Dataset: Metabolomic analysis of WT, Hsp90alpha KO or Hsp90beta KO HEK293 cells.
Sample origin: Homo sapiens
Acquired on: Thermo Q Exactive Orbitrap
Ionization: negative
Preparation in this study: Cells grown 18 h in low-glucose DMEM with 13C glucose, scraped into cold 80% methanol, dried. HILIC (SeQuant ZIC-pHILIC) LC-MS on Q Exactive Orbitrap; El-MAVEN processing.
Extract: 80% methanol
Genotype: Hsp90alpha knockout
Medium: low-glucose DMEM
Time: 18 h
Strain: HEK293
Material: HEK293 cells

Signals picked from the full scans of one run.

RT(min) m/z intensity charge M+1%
9.16 132.982 6.2e4 - -
9.16 274.962 5.6e4 - -
9.16 211.134 4.9e4 - -
9.16 141.011 4.2e4 - -
9.16 284.030 3.5e4 - -
9.16 387.026 3.5e4 - -
9.18 244.067 2.0e5 - -
9.18 244.113 1.7e5 - -
9.18 378.152 3.9e4 - -
9.18 547.121 3.6e4 - -
9.20 181.009 1.1e5 - -
9.20 143.991 1.1e5 - -
9.20 125.036 9.1e4 - -
9.20 386.124 6.3e4 - -
9.20 441.073 6.0e4 - -
9.20 385.110 5.5e4 - -
9.20 238.093 5.4e4 - -
9.20 130.061 5.0e4 - -
9.20 419.091 4.7e4 - -
9.20 387.128 4.1e4 - -
9.20 470.134 4.0e4 - -
9.20 356.965 3.5e4 - -
9.22 465.117 1.6e5 1 16
9.22 118.970 7.7e4 - -
9.22 119.039 4.6e4 - -
9.25 388.131 2.5e5 1 19
9.25 385.121 7.8e4 - -
9.25 205.083 7.6e4 - -
9.25 119.947 4.7e4 - -
9.25 280.978 3.4e4 - -
9.27 99.006 2.0e5 - -
9.27 384.118 1.7e5 - -
9.27 246.981 7.6e4 - -
9.29 346.118 6.8e4 - -
9.29 206.067 5.6e4 - -
9.29 204.971 5.2e4 - -
9.29 369.099 3.4e4 - -
9.31 175.072 2.1e5 - -
9.31 306.050 5.5e4 - -
9.31 158.910 4.9e4 - -
9.31 209.077 3.6e4 - -
9.33 322.028 1.2e5 - -
9.33 223.994 6.0e4 - -
9.33 166.054 4.4e4 - -
9.33 204.031 4.3e4 - -
9.33 227.104 3.9e4 - -
9.35 221.997 1.6e5 - -
9.35 328.045 1.5e5 - -
9.35 152.996 1.2e5 - -
9.35 404.031 7.8e4 - -
9.35 351.067 7.1e4 - -
9.35 283.997 4.6e4 - -
9.35 304.001 4.2e4 - -
9.35 262.016 4.0e4 - -
9.35 388.053 3.9e4 - -
9.35 186.021 3.8e4 - -
9.37 116.929 4.1e5 - -
9.37 249.016 8.4e4 - -
9.37 410.048 5.0e4 - -
9.37 268.024 4.6e4 - -
9.37 263.031 3.6e4 - -
9.40 116.973 2.4e5 - -
9.40 232.094 9.3e4 - -
9.40 134.895 6.0e4 - -
9.40 194.906 3.9e4 - -
9.42 178.973 9.4e4 - -
9.42 327.100 9.4e4 - -
9.42 267.079 5.8e4 - -
9.42 198.975 5.7e4 - -
9.42 222.045 4.7e4 - -
9.44 248.072 4.0e5 - -
9.44 217.030 2.7e5 - -
9.44 220.049 1.6e5 - -
9.44 252.066 1.0e5 - -
9.44 259.130 8.6e4 - -
9.44 143.024 5.7e4 - -
9.44 231.082 4.9e4 - -
9.44 117.929 4.4e4 - -
9.44 135.945 4.0e4 - -
9.44 275.054 3.7e4 - -
9.46 118.041 3.2e5 - -
9.46 344.102 1.5e5 - -
9.46 242.052 1.2e5 - -
9.46 370.054 6.8e4 - -
9.46 216.036 6.7e4 - -
9.46 283.053 5.6e4 - -
9.46 89.027 5.3e4 - -
9.46 376.071 4.7e4 - -
9.46 98.967 3.8e4 - -
9.46 270.024 3.6e4 - -
9.48 294.069 2.1e5 - -
9.48 317.090 1.7e5 - -
9.48 398.120 7.5e4 - -
9.48 234.047 6.1e4 - -
9.50 215.040 2.2e5 - -
9.50 288.051 1.8e5 - -
9.50 190.018 1.3e5 - -
9.50 365.116 1.2e5 - -
9.50 74.024 1.2e5 - -
9.50 250.021 9.6e4 - -
9.50 469.168 9.5e4 - -
9.50 341.072 6.1e4 - -
9.50 305.096 5.1e4 - -
9.50 272.074 5.1e4 - -
9.50 253.009 5.0e4 - -
9.50 179.014 4.8e4 - -
9.50 183.102 4.7e4 - -
9.50 198.049 4.0e4 - -
9.50 314.119 3.7e4 - -
9.52 211.084 3.2e5 1 9
9.52 239.077 2.2e5 - -
9.52 211.039 1.6e5 - -
9.52 152.044 1.5e5 - -
9.52 119.039 4.4e4 - -
9.52 217.072 3.8e4 - -
9.54 436.165 2.1e5 - -
9.54 408.162 1.7e5 1 20
9.54 283.103 1.2e5 - -
9.54 319.126 1.2e5 - -
9.54 540.217 1.0e5 - -
9.54 226.058 9.9e4 - -
9.54 359.099 9.6e4 - -
9.54 315.142 8.1e4 - -
9.54 203.104 7.1e4 - -
9.54 319.091 6.4e4 - -
9.54 671.292 6.0e4 - -
9.54 315.131 5.4e4 - -
9.54 217.119 5.3e4 - -
9.54 343.122 5.0e4 - -
9.54 162.031 4.9e4 - -
9.54 567.236 3.8e4 - -
9.56 299.087 8.7e4 - -
9.56 428.215 5.5e4 - -
9.56 390.175 5.3e4 - -
9.56 284.110 4.0e4 - -
9.56 450.160 4.0e4 - -
9.58 310.126 3.7e5 1 11
9.58 310.114 2.4e5 1 14
9.58 649.310 1.8e5 1 23
9.58 302.101 1.4e5 - -
9.58 545.253 1.4e5 - -
9.58 518.234 5.6e4 - -
9.58 378.134 4.7e4 - -
9.58 168.067 4.4e4 - -
9.58 414.170 4.3e4 - -
9.58 554.213 4.0e4 - -
9.58 581.232 3.3e4 - -
9.60 105.019 3.9e5 - -
9.60 187.097 1.3e5 - -
9.60 676.331 1.1e5 - -
9.60 108.029 8.0e4 - -
9.60 261.120 5.5e4 - -
9.60 911.462 5.3e4 - -
9.60 363.097 5.3e4 - -
9.60 262.128 4.5e4 - -
9.62 139.984 2.6e5 - -
9.62 430.148 9.2e4 - -
9.62 780.387 5.3e4 - -
9.62 213.150 4.0e4 - -
9.62 238.050 3.7e4 - -
9.64 807.405 5.8e4 - -
9.64 222.077 5.2e4 - -
9.64 225.062 5.1e4 - -
9.64 189.088 4.6e4 - -
9.64 414.183 4.4e4 - -
9.64 231.006 3.7e4 - -
9.64 114.003 3.6e4 - -
9.64 209.067 3.5e4 - -
9.64 691.327 3.4e4 - -
9.66 131.059 3.1e5 - -
9.66 785.423 3.1e5 1 33
9.66 523.270 2.3e5 1 19
9.66 916.499 1.3e5 1 34
9.66 220.082 5.4e4 - -
9.66 167.010 3.9e4 - -
9.68 317.129 1.1e5 - -
9.68 212.023 9.9e4 - -
9.68 166.051 6.4e4 - -
9.68 299.105 6.2e4 - -
9.68 191.076 3.3e4 - -
9.70 155.002 3.8e5 - -
9.70 122.025 1.6e5 - -
9.70 168.036 1.3e5 - -
9.70 328.125 6.8e4 - -
9.70 167.046 5.4e4 - -
9.70 166.062 5.2e4 - -
9.70 306.149 3.8e4 - -
9.72 158.127 6.5e4 - -
9.72 418.136 6.4e4 - -
9.72 107.630 5.0e4 - -
9.72 81.267 3.6e4 - -
9.72 253.217 3.4e4 - -
9.74 297.108 2.0e5 - -
9.74 362.103 1.3e5 - -
9.74 154.054 1.2e5 - -
9.74 533.240 8.1e4 - -
9.74 222.098 4.5e4 - -
9.76 166.039 3.6e5 - -
9.76 118.017 2.4e5 - -
9.76 375.154 2.1e5 1 24
